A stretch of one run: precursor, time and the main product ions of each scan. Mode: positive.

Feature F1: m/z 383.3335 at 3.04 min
{"masses": [100.1137,151.1425,309.2028,323.2267,324.2186,325.2856,339.0470,383.3332], "heights": [5.19,2.07,2.96,100.00,4.33,3.79,2.07,59.08]}

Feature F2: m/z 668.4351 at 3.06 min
{"masses": [59.0685,100.1114,309.2113,310.2145,323.2125,323.2306,324.2217,324.2397,383.2539,384.2534,564.2487,569.4034,595.2806,608.5042,630.3389,651.2753,651.3293,668.4383], "heights": [7.14,1.77,24.44,35.61,12.49,43.52,25.83,15.13,8.65,5.20,6.30,10.56,6.47,73.42,6.66,6.77,6.77,100.00]}

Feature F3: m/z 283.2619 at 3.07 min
{"masses": [57.0757,69.0725,81.0770,97.0371,102.9726,112.0832,114.9616,137.0736,162.9857,163.0280,171.0239,181.0950,200.0942,223.1073,227.0847,247.2374,283.2604], "heights": [16.85,7.94,2.87,6.27,78.47,6.74,100.00,11.19,8.13,24.40,18.74,4.28,18.02,23.78,7.20,35.06,77.73]}

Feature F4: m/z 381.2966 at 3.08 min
{"masses": [59.0602,81.0770,143.1529,260.9626,323.2274,381.2967], "heights": [1.85,1.30,1.73,1.56,17.50,100.00]}

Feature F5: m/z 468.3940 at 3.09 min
{"masses": [89.0632,100.1100,133.0861,161.1323,175.1437,249.2610,283.1750,307.2459,348.2747,367.2830,387.3561,405.3573,405.3730,408.2326,408.3272,415.3542,427.3168,427.3660,432.3587,433.2601,433.3642,433.3829,433.4052,450.2516,451.1790,451.3824,451.4053,468.3982], "heights": [3.92,2.31,10.04,1.95,3.06,2.43,31.88,37.40,4.89,59.33,6.37,2.48,17.98,10.58,9.65,43.16,3.82,19.10,3.84,9.62,30.13,5.29,1.92,1.96,7.85,12.60,10.80,100.00]}

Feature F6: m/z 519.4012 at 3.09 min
{"masses": [100.1117,104.1113,105.1087,146.9915,239.1619,239.1837,265.1701,267.1942,295.2248,303.2285,314.2807,338.2017,339.2099,351.2146,381.2232,398.2160,399.2249,399.2550,459.1585,459.2266,459.2474,459.2710,459.3068,460.2496,460.2715,501.2571,502.2521,519.4012], "heights": [1.27,1.85,0.97,2.06,14.43,1.02,0.92,0.92,4.53,5.00,2.26,3.77,10.41,0.79,1.10,1.13,1.41,3.77,2.73,1.51,1.41,1.31,1.51,10.31,2.73,1.27,4.43,100.00]}

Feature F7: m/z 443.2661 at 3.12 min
{"masses": [309.2095,323.2253,383.2493,443.2642], "heights": [45.63,100.00,24.95,50.34]}

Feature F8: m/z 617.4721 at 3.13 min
{"masses": [281.2471,336.2308,337.2358,339.2492,498.1538,557.1689,558.1608,564.4956,599.4223,599.4753,600.4940,600.5251,615.5004,617.4733], "heights": [0.63,0.50,6.49,1.01,1.46,0.52,2.22,0.52,1.34,1.34,0.54,0.54,0.95,100.00]}

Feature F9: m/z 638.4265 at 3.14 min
{"masses": [59.0630,307.1120,363.1740,419.2328,433.1486,475.3025,526.1789,553.2627,565.2756,579.2892,581.2391,582.2438,593.3481,593.3685,603.1532,603.3508,603.5026,619.4786,621.2910,621.3171,621.3796,638.4269], "heights": [20.53,1.02,2.09,1.50,0.61,2.23,2.51,1.03,1.04,0.70,1.06,9.30,6.62,1.37,0.72,1.44,1.08,1.46,3.62,8.07,1.46,100.00]}

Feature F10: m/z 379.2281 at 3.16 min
{"masses": [101.1090,101.1140,238.1575,256.9614,258.9699,279.0897,280.0969,280.1163,296.1571,336.1901,338.2021,362.3413], "heights": [5.70,9.50,2.92,9.08,3.04,31.57,30.71,15.81,13.00,3.46,100.00,10.78]}

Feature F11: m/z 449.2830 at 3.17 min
{"masses": [59.0643,104.9937,243.0175,315.2285,359.2208,367.2816,372.0983,389.2561,393.0624,393.0730,432.3558], "heights": [15.05,13.01,4.95,15.04,6.02,100.00,8.17,54.44,8.40,9.45,9.91]}

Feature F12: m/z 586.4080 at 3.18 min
{"masses": [119.0856,133.1050,135.0789,147.1198,203.1749,273.2607,279.2335,289.2491,289.2602,297.2304,297.2487,302.3028,353.2144,368.2146,435.3013,466.2475,487.2662,526.1873,526.3395,527.3063,569.3866,569.4157,569.4816,584.5276], "heights": [28.64,2.88,5.20,5.16,3.03,11.96,2.85,8.53,5.54,2.20,3.67,6.67,2.00,5.72,3.55,2.76,2.82,7.32,3.91,2.93,100.00,7.98,2.03,9.27]}

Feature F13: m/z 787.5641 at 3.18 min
{"masses": [184.0712,309.2079,365.2350,367.2800,383.2466,401.2626,443.2596,475.2943,503.2035,635.4792,653.4971,667.5033,727.5370,787.5606], "heights": [3.29,19.95,3.20,3.09,7.71,3.72,100.00,2.43,3.89,4.84,6.02,2.88,22.36,75.59]}

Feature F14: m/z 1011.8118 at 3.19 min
{"masses": [309.2104,383.2465,635.4824,653.5110,667.5172,727.5414,951.7916,1011.8079], "heights": [3.87,2.32,2.63,2.27,85.84,12.20,2.54,100.00]}

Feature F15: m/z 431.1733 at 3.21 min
{"masses": [57.0709,67.0577,129.0128,133.0400,147.0227,147.1158,149.0354,161.0361,173.1308,175.1449,179.0450,204.9812,209.0773,215.1456,223.0562,225.0090,225.0676,227.1867,228.1962,243.0193,244.1914,244.2575,271.2075,279.1191,319.0456,335.1783,375.1100,431.1743], "heights": [0.96,0.82,2.76,0.85,0.89,5.01,1.02,22.33,1.23,0.79,3.48,0.86,0.87,0.98,1.19,4.50,1.30,1.41,1.56,4.26,1.67,1.61,1.59,2.12,1.79,1.95,4.52,100.00]}

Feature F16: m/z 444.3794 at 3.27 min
{"masses": [59.0631,100.1132,310.2092,315.1830,323.2260,324.2297,381.3749,384.2477,399.2486,427.3094,444.3785], "heights": [43.97,0.90,1.52,1.03,2.81,6.85,1.30,1.76,2.56,2.99,100.00]}

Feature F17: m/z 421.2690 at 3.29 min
{"masses": [112.9988,169.0253,240.9887,256.9622,256.9984,298.9308,314.0169,326.0426,338.9606,361.2469,403.3390,421.2706], "heights": [32.25,100.00,3.54,4.87,25.49,5.26,6.73,9.61,4.20,4.33,3.05,74.85]}

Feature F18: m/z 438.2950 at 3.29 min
{"masses": [113.0003,169.0266,239.1482,397.3057,421.2715,438.2981], "heights": [12.66,81.59,5.02,2.65,100.00,25.05]}

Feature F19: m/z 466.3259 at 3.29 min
{"masses": [99.0251,100.1131,113.0027,169.0298,209.0314,223.0707,224.0645,283.9117,406.2321,421.2831,431.0889,449.1071,449.1414], "heights": [4.19,16.86,8.95,30.10,33.47,18.86,37.82,14.19,100.00,8.64,61.20,53.53,17.84]}

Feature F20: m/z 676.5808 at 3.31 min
{"masses": [100.1129,184.0746,286.3126,393.3146,557.1637,559.4741,577.4902,615.4237,616.1796,616.2773,616.4227,616.4368,658.4800,676.5867], "heights": [20.53,2.14,1.62,2.56,2.88,4.07,5.75,1.42,70.80,1.43,6.71,6.89,1.47,100.00]}

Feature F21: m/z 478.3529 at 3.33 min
{"masses": [88.0775,88.1132,461.2894], "heights": [21.25,100.00,2.50]}

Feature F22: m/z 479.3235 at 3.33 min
{"masses": [59.0624,88.0772,88.1134,89.1123,396.2012,479.3193], "heights": [41.33,10.55,65.48,16.75,8.95,100.00]}

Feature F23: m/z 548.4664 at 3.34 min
{"masses": [119.0845,133.0653,135.0802,243.0974,251.1989,263.1271,279.2328,307.1188,397.1958,411.1797,495.4114,513.4420,531.2762,531.4414,548.4649], "heights": [32.35,6.94,2.57,2.80,9.81,12.84,9.75,4.77,17.21,3.96,5.04,2.45,100.00,26.42,20.29]}

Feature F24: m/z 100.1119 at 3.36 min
{"masses": [53.0427,55.0576,83.0874,100.1145], "heights": [5.06,100.00,82.96,89.06]}

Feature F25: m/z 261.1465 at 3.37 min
{"masses": [54.9925,83.0872,98.9761,99.9803,101.9501,139.0039,140.0001,141.0036,158.9949,159.0353,159.9949,160.0361,200.0494,201.0638,219.1187,220.0605], "heights": [7.35,2.26,100.00,55.03,5.00,2.92,24.50,38.87,24.32,12.50,18.80,18.81,10.51,43.92,3.67,11.02]}

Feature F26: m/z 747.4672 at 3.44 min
{"masses": [163.1142,177.0906,178.0928,184.0751,219.1681,276.0992,382.1440,400.1484,438.1950,456.2180,488.1865,506.1938,544.2545,562.2547,600.3043,618.3185,674.3771,687.3339,687.3815,730.4399,747.4762], "heights": [2.93,7.16,3.93,2.41,3.95,15.11,5.16,6.22,10.67,4.50,4.55,46.78,6.22,43.14,5.50,100.00,36.79,2.82,3.31,27.37,68.46]}

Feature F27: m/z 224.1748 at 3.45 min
{"masses": [95.0273,113.9504,150.0262,164.1164,182.1334,182.9687], "heights": [100.00,43.81,33.50,52.57,55.36,55.51]}

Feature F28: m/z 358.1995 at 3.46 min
{"masses": [91.0564,154.9269,196.9180,215.0175,229.0397,256.9655,298.0027,313.1370,341.0936,358.1990], "heights": [4.95,2.58,2.91,4.94,7.45,23.10,2.69,12.38,100.00,19.91]}

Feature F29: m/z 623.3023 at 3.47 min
{"masses": [59.0631,100.1099,435.3323,444.3679,563.1517,563.1985,563.2438,563.2579,563.3477,623.3023], "heights": [11.00,0.74,0.78,3.14,3.53,15.60,2.65,0.88,0.88,100.00]}

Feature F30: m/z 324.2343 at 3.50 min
{"masses": [69.0715,84.0793,88.1133,101.0597,112.0735,123.1178,127.0832,142.0824,146.0638,181.0396,201.0534,223.1064,223.1463,242.2453,264.1755,279.0954,282.1396,282.1515,289.1815,306.2168,307.1857,324.2356], "heights": [4.42,0.98,3.99,2.14,21.23,3.54,3.60,3.80,20.20,4.29,10.56,19.52,10.33,2.48,3.46,20.06,3.57,1.79,7.23,3.72,16.77,100.00]}

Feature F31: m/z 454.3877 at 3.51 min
{"masses": [109.1074,149.1388,161.1347,219.2139,221.2245,235.2487,279.2159,279.2296,301.1318,311.1602,383.3165,401.3425,413.2655,419.3519,437.3538,437.3687], "heights": [5.38,4.53,2.09,4.14,3.98,3.48,2.06,11.41,2.14,2.18,3.23,30.22,100.00,14.22,13.42,13.78]}

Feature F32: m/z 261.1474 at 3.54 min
{"masses": [54.9882,98.9755,99.9765,99.9846,140.0016,141.0035,158.9926,159.0028,159.0331,160.0005,160.0336,201.0287,201.0647], "heights": [23.33,100.00,18.21,19.86,39.18,39.31,20.87,8.35,25.05,43.97,59.86,28.17,60.35]}

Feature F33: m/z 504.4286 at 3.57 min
{"masses": [59.0595,114.0884,119.0876,133.0641,164.0856,165.0914,185.1320,205.1206,428.3629,446.3746,487.2893,504.4274], "heights": [4.22,2.55,2.08,4.18,4.08,8.70,7.40,3.80,100.00,41.31,2.34,49.88]}

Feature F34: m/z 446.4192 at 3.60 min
{"masses": [109.1028,133.0619,156.1337,164.0830,165.0901,166.0938,177.0865,179.0760,345.1662,363.1845,365.3301,383.3535,401.2945,401.3681,428.3625,446.4158], "heights": [16.39,3.20,2.31,10.25,15.93,4.76,2.46,2.47,2.29,2.35,3.53,49.76,4.93,10.48,100.00,11.61]}

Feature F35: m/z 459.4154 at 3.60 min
{"masses": [59.0618,69.0504,88.0792,399.2346,459.4179], "heights": [62.79,5.96,11.22,4.78,100.00]}

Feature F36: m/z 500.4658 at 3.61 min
{"masses": [55.0576,74.0976,83.0847,83.0927,84.0789,88.1149,100.1147,374.9671,383.3645,401.3510,440.2253,447.4150,465.2878,483.3958,500.4657], "heights": [5.48,3.18,5.05,3.37,3.38,8.67,72.41,10.72,18.07,14.79,3.87,3.91,3.98,4.06,100.00]}

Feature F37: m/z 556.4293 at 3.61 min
{"masses": [89.0581,133.0808,177.0912,177.1142,189.0622,265.1678,371.2228,404.3034,496.2292,521.3912,521.4525,539.2762,539.2879,539.4130], "heights": [12.16,29.71,57.01,11.27,4.72,11.19,100.00,10.36,26.78,19.61,7.85,21.94,19.94,23.94]}

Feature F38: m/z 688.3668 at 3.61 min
{"masses": [81.0333,105.0706,119.0479,185.0966,193.0331,203.0892,233.1012,253.1214,271.1341,285.1723,323.0989,391.1852,395.2077,403.2128,405.1717,411.2072,413.2166,431.2263,473.2479,511.2469,511.2776,549.2729,551.2836,603.4664,628.1489,671.3020,671.3478,688.3647], "heights": [2.77,12.49,3.35,3.14,3.20,6.57,3.52,6.11,3.80,21.23,4.14,6.08,6.11,14.66,6.19,10.02,10.16,52.20,3.34,16.50,5.21,26.88,75.68,5.66,7.70,9.95,100.00,68.41]}

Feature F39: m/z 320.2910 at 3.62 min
{"masses": [84.0774,88.1173,98.9763,102.1248,113.0594,150.0798,158.9940,159.0365,200.0608,236.1026,237.1708,259.9715,260.0864,260.1570,278.1423,285.1611,303.1841,320.2908], "heights": [2.89,1.18,12.95,2.55,6.70,1.54,10.86,1.59,27.93,1.94,1.94,5.08,1.02,3.05,9.11,2.13,5.12,100.00]}

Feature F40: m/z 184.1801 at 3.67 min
{"masses": [59.0679,82.9989,83.0107,84.0912,100.0428,101.0092,101.1063,124.0226,184.1791], "heights": [8.91,15.84,8.80,5.31,7.73,13.32,63.43,22.60,100.00]}

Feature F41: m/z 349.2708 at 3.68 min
{"masses": [81.0746,207.1519,254.9035,266.2215,286.9062,296.9267,321.2281,331.9578,349.2691], "heights": [2.24,15.37,2.65,2.71,5.63,1.43,2.98,3.78,100.00]}

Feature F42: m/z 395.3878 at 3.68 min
{"masses": [57.0728,59.0630,69.0725,83.0892,84.0828,88.1142,93.0729,99.0826,101.1096,135.1135,137.1332,151.1435,177.1208,179.1745,193.1979,195.1272,195.1518,209.0978,274.9403,293.2032,377.3626,378.2197,378.2924,378.3350,395.3888], "heights": [8.72,6.34,5.48,6.01,6.05,1.55,6.37,4.92,6.63,9.58,1.93,4.06,6.59,9.93,6.88,2.30,9.22,4.77,35.55,12.71,19.21,6.41,9.62,16.04,100.00]}

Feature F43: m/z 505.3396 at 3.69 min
{"masses": [59.0642,119.0922,133.0656,337.2227,338.2173,505.3351], "heights": [25.63,4.51,3.18,12.65,2.53,100.00]}

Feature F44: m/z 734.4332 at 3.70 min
{"masses": [100.1120,184.0726,219.1720,523.2053,579.2482,616.1357,616.1699,616.1998,635.3314,674.1726,674.1960,674.2218,674.2358,717.4083,734.4325], "heights": [5.47,1.95,2.13,3.71,3.47,1.34,22.84,4.60,17.25,1.40,1.40,1.17,1.40,1.93,100.00]}

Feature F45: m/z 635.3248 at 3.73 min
{"masses": [59.0687,163.1104,203.1423,215.1431,219.1709,219.1815,279.1134,305.0424,335.1741,361.0915,467.1260,467.1443,523.2004,550.2138,573.1680,579.2585,633.2850,635.3247], "heights": [0.65,3.19,0.80,0.83,2.09,3.76,0.94,2.47,0.52,3.76,3.87,2.44,17.54,1.32,0.68,24.91,1.42,100.00]}

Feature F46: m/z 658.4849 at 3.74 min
{"masses": [83.0852,88.1165,89.0585,100.1137,119.0828,133.0867,177.0912,291.1567,317.1869,318.1794,320.2068,459.2361,459.2542,473.2570,474.2831,555.2719,559.3253,598.3946,598.4234,641.3144,641.3447,641.4059,641.4663,658.4796], "heights": [0.88,2.27,1.60,6.65,1.85,1.95,9.89,1.24,1.29,3.45,1.73,1.04,7.77,3.68,1.05,2.28,6.43,2.07,38.87,1.84,1.22,4.28,2.45,100.00]}

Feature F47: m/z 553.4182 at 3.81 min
{"masses": [59.0634,83.0901,255.2349,415.2866,489.4827,491.3456,493.3421,494.3489,517.4633,535.4737,536.3605,553.4206], "heights": [9.23,0.84,4.43,2.82,2.04,2.05,1.03,3.08,7.71,12.12,4.28,100.00]}

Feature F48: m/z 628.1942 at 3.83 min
{"masses": [73.0479,207.0330,223.0630,266.9979,281.0516,297.0823,341.0181,355.0700,371.1001,429.0883,445.1212,593.1559,611.1674,628.1945], "heights": [2.23,6.05,22.90,16.78,20.67,6.77,19.01,80.62,100.00,13.57,26.59,8.51,4.11,61.91]}

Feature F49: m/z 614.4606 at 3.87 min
{"masses": [89.0578,119.0851,133.0630,133.0850,177.0920,263.2311,281.2433,281.2559,299.2559,413.2655,415.2310,429.2234,429.2379,488.0659,489.0494,501.0975,555.1670,555.1873,569.3896,579.4866,596.2955,597.5177,614.4601], "heights": [0.72,2.76,2.63,0.64,29.98,0.98,1.10,1.53,0.79,4.11,5.77,0.84,1.15,0.67,2.13,1.02,2.03,1.79,6.22,5.97,1.48,0.62,100.00]}

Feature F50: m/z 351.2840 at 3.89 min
{"masses": [84.0798,101.1053,112.9711,125.0326,125.0727,126.0876,127.0888,143.1558,152.1094,165.0659,166.0651,167.0761,182.1288,187.0058,196.1420,197.1331,209.1687,224.1795,231.0198,252.1359,268.1721,268.1852,268.2352,293.2112,309.1862,333.2351,333.3086,351.2849], "heights": [2.13,2.93,2.47,2.60,5.86,7.19,9.30,13.23,7.90,5.23,3.75,3.01,3.14,2.39,3.26,11.71,6.17,3.49,2.95,2.77,2.86,2.86,10.49,1.99,12.62,4.25,3.19,100.00]}

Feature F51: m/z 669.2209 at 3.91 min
{"masses": [59.0641,219.1752,279.0904,504.9845,560.4381,563.9268,591.1862,596.3605,669.2223], "heights": [17.11,14.28,1.61,0.72,1.52,0.76,0.78,7.07,100.00]}

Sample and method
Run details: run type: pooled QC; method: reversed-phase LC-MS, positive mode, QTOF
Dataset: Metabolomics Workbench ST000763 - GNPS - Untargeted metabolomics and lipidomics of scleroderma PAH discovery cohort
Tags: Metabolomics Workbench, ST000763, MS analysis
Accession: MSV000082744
